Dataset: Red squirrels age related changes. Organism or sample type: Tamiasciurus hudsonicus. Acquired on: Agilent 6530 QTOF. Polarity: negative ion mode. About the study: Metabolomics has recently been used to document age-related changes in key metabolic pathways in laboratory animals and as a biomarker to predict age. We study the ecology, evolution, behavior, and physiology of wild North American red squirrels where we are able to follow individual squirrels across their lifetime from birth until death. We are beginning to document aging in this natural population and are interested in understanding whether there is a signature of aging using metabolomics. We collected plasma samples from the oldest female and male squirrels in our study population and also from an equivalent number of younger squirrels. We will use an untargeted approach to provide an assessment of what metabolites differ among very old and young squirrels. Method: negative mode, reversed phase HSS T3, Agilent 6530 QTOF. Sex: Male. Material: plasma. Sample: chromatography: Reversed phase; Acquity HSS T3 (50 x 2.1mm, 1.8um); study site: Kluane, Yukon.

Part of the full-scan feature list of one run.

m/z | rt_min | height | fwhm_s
849.662 | 27.97 | 3.1e3 | 10
995.666 | 27.97 | 2.1e3 | 9
928.681 | 27.99 | 2.5e3 | 9
917.651 | 27.99 | 1.8e3 | 9
159.947 | 27.99 | 1.7e3 | 39
945.641 | 27.99 | 1.6e3 | 9
132.869 | 28.07 | 1.5e3 | 15
284.878 | 28.08 | 1.8e3 | 10
102.933 | 28.12 | 3.1e3 | 8
164.924 | 28.12 | 1.7e3 | 6
864.570 | 28.13 | 2.8e3 | 93
230.871 | 28.15 | 1.8e3 | 13
508.305 | 28.17 | 2.9e3 | 39
658.592 | 28.20 | 2.1e3 | 8
754.565 | 28.21 | 3.4e3 | 8
164.925 | 28.25 | 2.0e3 | 5
863.566 | 28.26 | 5.2e3 | 105
102.934 | 28.32 | 3.1e3 | 6
102.953 | 28.32 | 2.6e3 | 6
702.618 | 28.35 | 5.5e3 | 8
712.648 | 28.35 | 2.3e3 | 8
522.320 | 28.35 | 2.2e3 | 38
132.869 | 28.42 | 1.6e3 | 25
284.879 | 28.42 | 1.5e3 | 16
657.523 | 28.44 | 2.8e3 | 8
218.957 | 28.45 | 1.5e3 | 17
681.624 | 28.47 | 2.2e3 | 8
680.621 | 28.50 | 4.5e3 | 8
102.943 | 28.54 | 2.8e3 | 12
284.877 | 28.60 | 1.4e3 | 5
284.878 | 28.70 | 1.6e3 | 35
230.872 | 28.80 | 2.0e3 | 82
115.953 | 28.82 | 1.5e3 | 67
102.943 | 28.85 | 3.1e3 | 5
102.953 | 28.87 | 2.5e3 | 4
132.869 | 28.87 | 1.6e3 | 27
164.923 | 28.93 | 2.0e3 | 56
102.933 | 28.95 | 2.9e3 | 7
102.954 | 28.97 | 2.4e3 | 7
164.924 | 29.18 | 2.2e3 | 14
768.581 | 29.22 | 1.5e3 | 9
102.945 | 29.25 | 3.0e3 | 15
164.925 | 29.32 | 2.0e3 | 5
102.934 | 29.41 | 3.2e3 | 14
102.954 | 29.42 | 2.7e3 | 14
164.922 | 29.43 | 2.0e3 | 16
200.861 | 29.52 | 1.5e3 | 6
101.024 | 29.54 | 2.7e3 | 15
694.637 | 29.55 | 5.7e3 | 9
164.924 | 29.58 | 2.1e3 | 9
101.024 | 29.68 | 2.6e3 | 4
102.945 | 29.72 | 2.9e3 | 7
102.954 | 29.76 | 2.2e3 | 3
101.024 | 29.77 | 2.8e3 | 7
